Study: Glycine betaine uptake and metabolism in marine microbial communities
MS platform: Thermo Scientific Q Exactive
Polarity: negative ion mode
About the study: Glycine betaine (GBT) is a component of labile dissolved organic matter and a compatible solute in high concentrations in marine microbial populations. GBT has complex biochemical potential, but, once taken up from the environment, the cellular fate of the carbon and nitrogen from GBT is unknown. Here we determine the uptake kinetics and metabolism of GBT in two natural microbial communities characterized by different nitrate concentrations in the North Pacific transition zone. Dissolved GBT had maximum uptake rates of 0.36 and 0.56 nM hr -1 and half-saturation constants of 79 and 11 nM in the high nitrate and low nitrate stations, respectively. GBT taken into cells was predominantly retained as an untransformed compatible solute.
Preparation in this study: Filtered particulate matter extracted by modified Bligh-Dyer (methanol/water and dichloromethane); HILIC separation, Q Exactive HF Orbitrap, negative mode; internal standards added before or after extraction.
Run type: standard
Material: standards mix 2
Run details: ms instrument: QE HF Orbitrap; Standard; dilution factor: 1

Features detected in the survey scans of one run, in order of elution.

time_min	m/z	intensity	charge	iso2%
20.78	110.035	5.5e5	-	-
20.78	82.040	5.4e5	-	-
20.78	65.997	5.0e5	-	-
20.78	189.078	4.2e5	-	-
20.78	162.067	4.1e5	-	-
20.78	97.040	4.0e5	-	-
20.78	147.067	4.0e5	-	-
20.78	93.008	3.7e5	-	-
20.78	119.024	3.7e5	-	-
20.78	127.050	2.9e5	-	-
20.78	69.008	2.9e5	-	-
20.78	84.019	2.6e5	-	-
20.78	94.004	2.6e5	-	-
20.78	166.062	2.5e5	-	-
20.78	216.089	2.3e5	-	-
20.78	76.987	2.3e5	-	-
20.78	138.030	2.2e5	-	-
20.78	178.062	2.2e5	-	-
20.78	198.078	2.2e5	-	-
20.78	201.078	2.0e5	-	-
20.78	135.030	1.8e5	-	-
20.78	138.019	1.5e5	-	-
20.78	89.013	1.5e5	-	-
20.78	147.030	1.4e5	-	-
20.78	161.083	1.4e5	-	-
20.78	151.062	1.4e5	-	-
20.78	242.105	1.2e5	-	-
20.78	225.089	1.2e5	-	-
20.78	135.067	1.1e5	-	-
20.78	119.061	1.1e5	-	-
20.80	173.046	2.8e5	-	-
20.80	63.999	1.8e5	-	-
20.80	372.894	1.3e5	-	-
20.82	205.073	1.8e5	-	-
20.82	191.093	1.4e5	-	-
20.83	60.947	2.7e5	-	-
20.83	61.036	2.6e5	-	-
20.83	250.921	1.8e5	-	-
20.83	154.061	1.2e5	-	-
20.85	85.028	1.8e5	-	-
20.85	356.885	1.1e5	-	-
20.86	140.965	4.6e5	-	-
20.86	129.091	2.1e5	-	-
20.86	259.920	1.6e5	-	-
20.88	61.027	3.5e5	-	-
20.91	378.874	1.2e5	-	-
20.91	238.949	1.1e5	-	-
20.91	156.056	1.1e5	-	-
20.91	102.027	8.8e4	-	-
20.92	130.040	5.5e5	-	-
20.92	99.019	4.9e5	-	-
20.92	94.004	3.9e5	-	-
20.92	110.043	1.9e5	-	-
20.92	204.089	1.4e5	-	-
20.92	151.050	1.2e5	-	-
20.94	150.030	1.9e5	-	-
20.94	200.957	1.9e5	-	-
20.94	69.008	1.6e5	-	-
20.94	247.912	1.5e5	-	-
20.96	292.906	1.9e5	-	-
20.96	61.010	1.7e5	-	-
20.97	61.036	2.4e5	-	-
20.99	61.017	6.4e5	-	-
20.99	125.035	4.2e5	-	-
20.99	134.985	2.5e5	-	-
20.99	178.062	2.3e5	-	-
20.99	135.055	2.3e5	-	-
20.99	72.992	1.8e5	-	-
20.99	239.923	1.4e5	-	-
20.99	135.030	1.1e5	-	-
20.99	113.023	9.2e4	-	-
21.00	63.999	1.9e5	-	-
21.00	205.073	1.3e5	-	-
21.02	115.003	9.9e4	-	-
21.03	201.078	1.5e5	-	-
21.03	138.019	1.1e5	-	-
21.03	165.019	1.0e5	-	-
21.07	345.888	1.3e5	-	-
21.07	99.008	9.9e4	-	-
21.08	61.998	2.3e5	-	-
21.08	215.074	1.4e5	-	-
21.10	227.982	2.0e5	-	-
21.11	61.027	3.4e5	-	-
21.11	61.004	3.0e5	-	-
21.11	227.980	2.1e5	-	-
21.11	199.170	1.1e5	-	-
21.14	352.895	1.7e5	-	-
21.16	60.870	5.6e5	-	-
21.18	332.901	1.3e5	-	-
21.19	222.915	1.7e5	-	-
21.19	286.923	1.7e5	-	-
21.19	298.940	1.0e5	-	-
21.22	85.028	1.3e5	-	-
21.25	61.006	3.4e5	-	-
21.25	178.062	1.6e5	-	-
21.27	214.081	9.8e4	-	-
21.29	165.019	1.5e5	-	-
21.30	133.051	5.0e5	-	-
21.30	171.138	1.7e5	-	-
21.30	154.972	1.4e5	-	-
21.30	138.019	1.3e5	-	-
21.30	372.893	1.1e5	-	-
21.30	137.046	1.0e5	-	-
21.32	246.930	3.3e5	-	-
21.32	132.983	1.3e5	-	-
21.32	215.074	1.2e5	-	-
21.33	60.979	2.5e5	-	-
21.35	112.985	3.4e5	-	-
21.35	143.070	1.5e5	-	-
21.36	306.922	1.2e5	-	-
21.36	303.903	1.1e5	-	-
21.38	102.027	9.7e4	-	-
21.39	116.933	1.2e5	-	-
21.41	60.870	6.1e5	-	-
21.41	60.973	2.0e5	-	-
21.41	119.060	1.2e5	-	-
21.41	84.027	1.0e5	-	-
21.43	238.949	1.4e5	-	-
21.43	222.915	1.3e5	-	-
21.44	61.017	6.5e5	-	-
21.44	61.003	2.0e5	-	-
21.44	227.984	2.0e5	-	-
21.46	60.967	5.7e5	-	-
21.46	156.942	2.6e5	-	-
21.46	256.237	1.9e5	-	-
21.46	213.073	1.7e5	-	-
21.46	334.897	1.4e5	-	-
21.47	210.059	1.2e5	-	-
21.49	61.005	2.9e5	-	-
21.49	61.004	1.9e5	-	-
21.49	226.054	1.9e5	-	-
21.49	165.019	1.2e5	-	-
